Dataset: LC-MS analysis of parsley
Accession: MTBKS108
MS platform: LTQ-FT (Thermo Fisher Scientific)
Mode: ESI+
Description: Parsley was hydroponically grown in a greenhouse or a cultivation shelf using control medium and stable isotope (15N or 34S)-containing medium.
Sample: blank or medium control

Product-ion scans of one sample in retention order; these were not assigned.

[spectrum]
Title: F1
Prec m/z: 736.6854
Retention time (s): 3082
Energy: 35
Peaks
718.1640/100
389.1006/81
683.3961/72
582.1337/70
717.0059/62
487.0891/30
718.9453/30

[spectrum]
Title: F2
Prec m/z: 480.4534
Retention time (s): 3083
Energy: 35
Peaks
462.1901/100
423.2719/61
439.0872/36
445.1588/33
471.3332/19
443.7772/17
463.1182/16
357.1334/14
430.9412/14
210.2655/12
382.1749/12
375.2849/11
421.2664/11
295.1870/10
304.2914/9
193.0768/8
387.9734/7
233.2359/7
434.0022/7
266.8331/7
419.0561/6
195.1991/6
309.0005/5
182.7846/4
415.9694/4
452.6627/4
265.2866/4
337.1636/3

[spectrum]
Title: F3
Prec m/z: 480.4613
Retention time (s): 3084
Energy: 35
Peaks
462.4310/100
463.3549/58
434.8513/26
198.1761/22
436.3298/21
445.2797/20
221.2379/16
438.9618/15
236.2158/14
438.0063/12
267.9119/12
241.0289/12
280.2300/12
435.4648/11
210.9045/10
389.2128/9
325.0244/9
350.1422/9
392.0667/9
326.8421/8
336.3570/8
149.0974/8
319.0681/8
384.9152/8
181.0963/7
457.3708/7
330.8782/7
343.0430/7

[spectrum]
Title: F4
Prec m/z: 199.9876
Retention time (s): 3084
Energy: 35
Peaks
158.9351/100
182.0800/5
181.0446/3
98.0005/3
96.9705/2
83.9978/2
82.9057/2
122.0176/2
183.1340/2
94.9242/2

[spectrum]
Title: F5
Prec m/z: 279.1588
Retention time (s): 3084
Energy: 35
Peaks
204.9304/100
148.9382/46
261.2992/34
221.2173/17
243.1180/9
234.9885/9
260.2537/8
233.0438/8
177.0153/7
201.0341/7
237.1701/7
167.0598/7
238.0840/6
191.1273/6
95.0814/5
204.2260/5
193.0981/5
134.9102/5
203.1817/5
137.0179/5
159.0910/4
105.0842/4
110.9647/4
215.2395/3
151.0940/3
168.9841/2
207.1522/2
149.9069/2

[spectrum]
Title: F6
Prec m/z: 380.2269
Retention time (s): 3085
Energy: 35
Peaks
362.1728/100
344.2834/30
296.8170/18
363.1026/17
312.7723/17
175.9898/11
335.2785/10
173.9494/9
167.0518/8
336.9571/8
292.1482/7
290.1898/6
326.2464/6
120.9495/6
112.8687/6
331.0841/6
333.8238/6
338.2000/6
208.1990/6
267.2512/5
139.0657/5
322.3630/5
281.9734/4
357.2400/4
345.0334/3
293.0871/3
266.1960/3
253.8834/3

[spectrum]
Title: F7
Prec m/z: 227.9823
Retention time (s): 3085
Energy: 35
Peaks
186.9224/100
210.1948/21
209.2037/11
169.0439/8
193.0206/6
211.2128/6
170.1857/4
191.9689/4
175.1297/4
218.7645/3
207.0769/3
191.2334/3
173.1311/2

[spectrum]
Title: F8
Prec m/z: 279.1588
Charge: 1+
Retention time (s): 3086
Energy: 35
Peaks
204.9899/100
149.0007/39
261.2438/29
204.2283/24
243.1814/11
167.0477/10
235.1213/10
233.1385/7
219.2052/7
193.0609/7
203.0371/5
209.0968/5
201.1885/5
222.9594/5
263.0266/4
135.1486/3
177.0042/3
251.0428/3
106.9850/3
191.0982/2
92.9229/2
155.1027/2
174.9636/2
111.0349/2
124.8787/2
216.9501/2

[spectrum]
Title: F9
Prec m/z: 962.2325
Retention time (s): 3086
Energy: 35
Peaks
931.9710/100
945.1785/33
641.6580/21

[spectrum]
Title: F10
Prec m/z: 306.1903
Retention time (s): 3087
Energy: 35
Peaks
288.9733/100
288.0090/66
270.9908/23
264.8376/20
171.0565/16
260.2053/12
243.2646/12
261.0129/11
187.0154/8
263.9850/8
283.0609/8
153.1242/7
297.0489/6
247.9787/6
217.0574/6
218.0050/6
231.9070/5
247.0157/5
290.1949/4
250.0516/4
138.1370/4
257.1701/4
192.1024/3
195.9793/3
193.0493/3
172.1544/3
120.9225/2
169.1575/2

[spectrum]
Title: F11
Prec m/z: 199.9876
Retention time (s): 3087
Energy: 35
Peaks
158.9539/100
182.0367/4
82.9826/2
122.0582/2

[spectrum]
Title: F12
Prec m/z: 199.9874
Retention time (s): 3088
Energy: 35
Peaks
158.8717/100
181.9236/4
83.0438/4
96.9534/2
97.8837/2
183.0410/2
110.8613/2

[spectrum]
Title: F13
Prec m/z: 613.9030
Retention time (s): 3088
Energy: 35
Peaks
380.1848/100
383.0032/92
594.6638/89
583.0306/68
483.2943/58
223.1368/54
474.3947/53
561.1156/52
555.2357/52
359.2369/50
596.0732/47
577.4868/46
352.8442/46
389.4582/42
604.5308/38
535.9825/30

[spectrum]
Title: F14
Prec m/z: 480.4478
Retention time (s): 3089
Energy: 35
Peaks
443.9539/100
440.0559/80
461.7066/71
164.8308/66
438.0107/48
336.9064/47
439.0959/45
421.2482/45
445.1763/44
427.2220/41
290.3187/37
471.7090/34
398.9741/34
424.0310/34
167.0468/31
411.9537/30
195.0423/27
305.8492/25
318.9111/24
267.2565/22
333.2487/21
416.9389/19
147.0014/18
385.0974/18
342.3636/16
451.9061/16
367.1304/16
419.3171/15

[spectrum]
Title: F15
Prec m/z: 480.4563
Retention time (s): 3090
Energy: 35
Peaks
461.9297/100
462.9832/74
421.4746/28
439.0373/27
398.7685/25
340.3219/23
445.5418/22
307.9475/21
402.9240/19
165.0757/19
444.4592/18
340.9940/16
177.0916/16
218.9992/15
152.8436/15
453.3120/15
408.2767/15
294.2209/13
337.1868/12
361.9598/12
159.0818/12
309.3462/12
425.9582/12
391.0186/11
174.8825/10
419.4026/9
430.3510/9
317.8895/9

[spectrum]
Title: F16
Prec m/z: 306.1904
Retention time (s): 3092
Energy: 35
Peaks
288.9778/100
288.0785/68
242.9691/28
270.7219/17
265.0221/16
274.7964/14
264.2501/14
261.1871/13
285.7447/12
169.0283/11
177.0530/8
245.9628/7
165.8377/6
170.0046/6
290.3049/5
278.3155/5
257.1191/5
148.9482/4
142.1794/4
183.1871/4
207.1365/3
202.0478/3
180.0552/3
217.0602/3
232.0377/3
179.1518/3
220.9757/3
152.9704/3

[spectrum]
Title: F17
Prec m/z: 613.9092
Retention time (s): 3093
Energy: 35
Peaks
581.3010/100
568.3941/51
571.6793/45
585.0466/44
474.5425/41
555.3162/33
567.0894/31
418.9310/31
384.3264/28
567.7664/28
523.5947/21
425.2367/17
454.0557/16

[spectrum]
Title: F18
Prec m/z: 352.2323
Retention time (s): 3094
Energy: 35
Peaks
334.3581/100
288.9542/10
113.0620/9
111.0131/8
130.9325/7
170.9487/5
166.9756/5
268.1876/5
264.8698/4
172.8974/4
276.2024/3
141.1650/3
328.6939/3
307.1939/3
156.9307/3
222.0825/2
335.2735/2
251.9336/2
260.1525/2

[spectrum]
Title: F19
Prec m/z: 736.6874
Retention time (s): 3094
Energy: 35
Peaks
699.7130/100
271.3177/87
718.3037/59
718.9857/58
690.0345/57
228.0725/50
419.0834/45
720.6128/45

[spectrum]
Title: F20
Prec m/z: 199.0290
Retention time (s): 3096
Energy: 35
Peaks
96.9437/100
157.9092/99
110.9949/62
120.9739/60
68.9600/59
95.1136/55
81.0243/50
92.9682/46
106.9299/42
181.1071/36
99.9544/34
114.0858/32
163.0739/29
67.0086/25
128.0757/23
86.0551/23
135.0260/22
125.1054/20
71.9999/20
180.2115/17
78.8874/17
98.0293/12
139.1203/12
95.9863/11
83.9607/11
71.0895/11
110.0108/9
122.0853/9

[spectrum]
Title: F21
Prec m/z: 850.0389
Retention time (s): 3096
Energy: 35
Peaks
831.3021/100
668.9124/30
537.3450/15

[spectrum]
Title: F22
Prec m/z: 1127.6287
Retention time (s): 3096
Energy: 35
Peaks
1020.9380/100

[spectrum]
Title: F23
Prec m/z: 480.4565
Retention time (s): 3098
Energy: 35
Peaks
462.0722/100
463.2884/48
445.2798/35
416.9941/33
471.4853/33
403.8323/32
393.2042/29
195.0130/26
435.2324/23
337.3540/22
198.2194/17
223.1488/15
307.1872/14
390.0321/14
382.0730/12
246.8381/11
407.0558/10
213.1653/9
165.0536/8
153.1723/7
139.0830/7
430.1419/7
279.2330/7
343.2274/7
376.3161/6
381.2103/6
294.2502/6
349.3724/4

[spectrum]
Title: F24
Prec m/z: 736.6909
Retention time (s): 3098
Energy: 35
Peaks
726.6711/100
710.4578/65
339.1981/57
703.5154/48
638.6256/38
656.0850/38
691.0649/36
700.9951/35
663.8205/32
323.3195/29
674.5024/25
718.9264/25
671.7803/23

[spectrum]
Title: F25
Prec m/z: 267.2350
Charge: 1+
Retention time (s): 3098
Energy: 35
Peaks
249.0986/100
123.0659/36
250.1463/34
231.2538/30
169.0913/27
225.1243/23
209.2030/23
234.9332/20
251.0731/20
149.0415/14
210.8927/14
221.0364/12
110.9337/11
206.9511/8
83.0571/8
108.8815/8
96.8719/7
225.9624/7
152.8720/7
178.9597/6
138.9042/6
133.1147/6
130.9958/6
175.0387/6
170.9896/4
251.9896/4
188.8307/4
239.1703/4

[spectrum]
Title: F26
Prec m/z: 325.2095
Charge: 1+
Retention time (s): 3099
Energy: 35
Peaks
269.1805/100
268.1944/56
307.2198/9
266.9386/3
212.1367/3
213.0224/2

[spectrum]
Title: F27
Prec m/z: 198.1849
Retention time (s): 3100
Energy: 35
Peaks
96.9388/100
82.9506/99
106.9510/64
121.0272/57
68.9844/57
80.9578/54
94.9539/45
113.9928/43
93.0055/42
99.9833/39
128.0734/38
111.0363/37
180.1425/30
125.0806/26
78.9729/22
135.1247/18
71.9314/16
66.9412/16
70.9092/16
109.0316/15
163.0523/14
181.0831/13
156.1112/12
86.0122/12
110.0697/11
123.8968/10
142.1484/8
139.0098/7

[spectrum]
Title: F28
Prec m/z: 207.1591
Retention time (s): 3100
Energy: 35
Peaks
151.0440/100
133.0276/52
145.0649/33
88.9682/19
189.0868/7
190.8794/4
178.9846/3
161.0047/2

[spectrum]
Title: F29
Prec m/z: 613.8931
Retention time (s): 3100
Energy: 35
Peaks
356.2535/100
298.3038/75
594.1473/58
596.4673/57
539.1542/49
567.4377/41
267.1909/37
464.2944/37
357.0379/31
595.2320/30
429.3275/27
558.1262/27
597.3320/25
568.1642/25
358.1104/22
583.6114/16
578.4929/14
389.4371/13

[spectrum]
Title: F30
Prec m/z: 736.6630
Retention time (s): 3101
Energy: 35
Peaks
692.5757/100
698.3981/47
603.8884/36
721.7839/27
720.6203/27
436.3336/25
622.7474/21

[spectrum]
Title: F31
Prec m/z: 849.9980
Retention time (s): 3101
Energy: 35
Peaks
831.9085/100
720.4162/93
731.6295/66

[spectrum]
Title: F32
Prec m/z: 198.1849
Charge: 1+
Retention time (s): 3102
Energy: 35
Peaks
97.0406/100
82.9158/95
92.9953/53
80.9816/51
121.0867/50
68.9048/47
106.9655/46
95.0421/46
111.0167/35
114.0465/34
100.0142/34
180.1391/31
128.0756/28
124.9750/26
79.0079/21
163.1503/20
66.9965/19
72.0018/18
156.1170/18
86.0068/17
71.0288/14
135.0091/13
109.0364/13
181.1840/13
139.0007/11
142.1480/9
85.0310/9
124.1227/8

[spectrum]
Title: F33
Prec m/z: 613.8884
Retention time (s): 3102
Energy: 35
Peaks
552.2833/100
559.9893/95
595.8831/81
570.0272/72
243.0186/71
358.1526/67
520.2247/66
478.2697/64
355.9117/50
576.1377/50
476.9717/48
412.9538/46
582.4505/45
594.4340/42
357.2769/42
569.2025/42
397.2289/37
525.2047/34
311.2752/31
577.1739/29
554.1227/29
553.2449/26
403.1929/23

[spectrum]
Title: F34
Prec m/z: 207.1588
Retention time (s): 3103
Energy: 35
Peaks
151.0032/100
132.9409/51
145.0791/27
88.9577/20
189.1115/8
149.1282/2
190.9387/2
162.9540/2
165.9986/2
161.1452/2

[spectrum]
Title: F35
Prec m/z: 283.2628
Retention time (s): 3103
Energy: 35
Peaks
265.2384/100
247.2546/40
149.0386/20
135.1479/17
95.0675/16
109.0568/12
236.9997/11
121.0240/9
123.0549/9
151.0007/8
165.1507/8
241.0544/8
266.9470/8
136.9047/7
213.1613/7
106.9190/6
268.0492/6
163.2021/6
177.0226/5
209.1120/5
128.9947/4
224.1530/4
190.9704/3
96.9103/3
111.0203/3
225.2034/3
239.1679/3
168.9275/3

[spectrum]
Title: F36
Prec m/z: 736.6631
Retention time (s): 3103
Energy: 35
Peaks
661.8849/100
656.3676/83
639.0248/69
591.9101/68
698.4427/49
588.1177/45
727.9819/35
690.8013/30
702.2397/26

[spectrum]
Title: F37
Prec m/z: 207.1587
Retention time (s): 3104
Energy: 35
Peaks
151.0532/100
133.0156/41
145.0775/30
88.9172/21
189.0739/9
118.9000/3
190.9763/3
123.0723/3
164.9411/2
107.0314/2

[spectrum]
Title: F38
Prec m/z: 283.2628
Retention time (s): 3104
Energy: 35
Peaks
265.2288/100
247.2961/44
95.0630/21
135.0708/19
209.0340/16
149.0789/12
121.0659/11
109.0339/11
177.0669/9
122.9439/9
163.0986/9
267.0992/9
169.0209/8
191.2097/8
155.0467/8
185.0948/7
225.2636/7
151.1304/6
219.2618/5
125.0476/5
255.2310/4
171.1072/4
241.1338/3
213.1822/3
199.1035/3
237.0292/3
110.9918/3
96.9123/3

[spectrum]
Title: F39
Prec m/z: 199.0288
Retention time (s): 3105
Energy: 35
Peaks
96.9934/100
82.9718/100
158.0359/65
94.9958/62
121.0693/61
68.9754/59
81.0049/53
106.9678/53
111.0686/50
93.0474/44
99.9747/41
181.1114/40
128.0455/32
163.0397/32
180.1179/30
114.0792/28
71.9593/21
138.8872/21
66.9493/19
125.0833/19
85.9863/19
79.0058/17
70.9836/16
108.9903/14
135.0612/14
83.9761/13
85.0235/13
142.1723/12

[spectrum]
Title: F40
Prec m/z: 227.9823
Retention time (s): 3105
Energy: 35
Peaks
186.8216/100
210.1424/10
209.2016/9
211.1102/7
191.1547/5
168.9236/5
193.0921/4
175.0514/3
123.0459/3
181.9609/2
149.0704/2

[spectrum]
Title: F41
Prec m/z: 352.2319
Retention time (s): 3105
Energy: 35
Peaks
334.2136/100
288.9954/25
294.2397/18
311.0388/15
244.2721/13
112.9792/10
316.1990/8
179.1382/7
162.0599/6
251.1037/5
282.0199/5
307.1418/5
123.1139/5
306.1477/5
111.1223/5
174.1621/5
335.0793/4
116.9233/4
277.9282/4
194.1846/4
235.1118/3
332.8107/3
203.0799/3
207.1179/3
248.9510/2
210.1597/2
164.0006/2
177.1712/2

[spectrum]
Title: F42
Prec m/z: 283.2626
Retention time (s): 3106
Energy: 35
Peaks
265.2022/100
247.2714/48
95.0280/23
135.0041/21
109.0357/15
149.0205/15
237.0719/11
123.0267/10
121.0551/9
213.0891/8
155.0176/8
267.0297/7
208.9477/6
96.9327/6
106.8825/6
177.1984/5
80.9786/5
165.0841/5
191.2397/5
224.9570/5
266.0411/4
151.0587/4
255.1715/4
169.0844/4
195.0457/3
221.2219/3
91.0695/3
211.9834/3

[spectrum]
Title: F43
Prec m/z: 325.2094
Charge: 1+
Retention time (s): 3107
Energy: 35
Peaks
269.2610/100
268.1502/40
307.2090/9
213.1416/3
212.1355/3
267.1360/3

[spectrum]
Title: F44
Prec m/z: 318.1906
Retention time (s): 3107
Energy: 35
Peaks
300.9750/100
300.2036/98
283.1736/35
254.9718/34
257.9474/15
169.0668/13
172.1013/12
240.8680/12
183.1551/11
273.1118/11
290.3038/9
137.0508/9
261.1406/8
222.9353/8
262.1640/7
276.9213/7
243.0793/6
259.1416/6
268.9630/5
110.9558/5
260.1835/5
286.8894/5
219.1450/4
189.0318/4
274.2316/4
158.9768/4
152.8921/3
272.2878/3

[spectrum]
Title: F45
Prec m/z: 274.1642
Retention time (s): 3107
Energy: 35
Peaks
257.0070/100
239.1401/23
231.2026/2

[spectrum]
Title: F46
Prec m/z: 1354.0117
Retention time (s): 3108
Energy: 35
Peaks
1335.8163/100

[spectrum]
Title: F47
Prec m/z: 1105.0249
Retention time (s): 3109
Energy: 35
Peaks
988.6213/100

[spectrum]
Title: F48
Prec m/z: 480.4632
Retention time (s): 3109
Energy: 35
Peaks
462.1685/100
437.3528/53
434.4653/44
427.1054/37
445.2788/32
462.9482/27
431.4822/26
239.1997/24
399.0029/23
416.9061/23
380.8936/22
382.8689/21
358.7088/21
464.1590/21
334.1845/19
195.1567/19
444.5349/18
287.2502/17
471.3591/17
324.2358/17
173.0069/16
460.2610/15
203.0956/14
157.0367/14
291.7444/14
439.9874/13
377.0400/13
436.1772/13

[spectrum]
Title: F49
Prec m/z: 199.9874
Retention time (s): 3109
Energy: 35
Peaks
158.9302/100
182.0739/4
110.9697/3
82.9723/3
69.0845/3
83.9195/3
100.0916/2
108.0363/2
107.0394/2

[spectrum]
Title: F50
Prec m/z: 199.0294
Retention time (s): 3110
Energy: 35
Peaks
83.0008/100
96.9649/89
157.9361/72
81.0312/55
107.0728/52
121.0088/50
111.0939/48
181.1482/47
68.9696/46
92.9560/44
94.9631/43
100.0307/33
128.1331/27
114.0812/26
78.9762/22
162.9503/20
125.0975/18
85.9934/17
72.0225/16
135.0891/14
67.0371/13
156.0949/13
138.9782/12
109.1111/10
124.1048/10
84.0505/9
81.9450/9
98.0679/9

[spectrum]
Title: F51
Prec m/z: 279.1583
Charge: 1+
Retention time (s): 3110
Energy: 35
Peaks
204.8973/100
148.9469/33
261.1612/29
221.1240/8
201.1374/7
235.0545/7
222.9193/6
237.0513/6
166.9717/6
243.1680/5
263.1237/5
191.0650/3
219.2217/3
163.0175/3
165.0365/3
251.7191/3
235.8759/3
220.0648/2
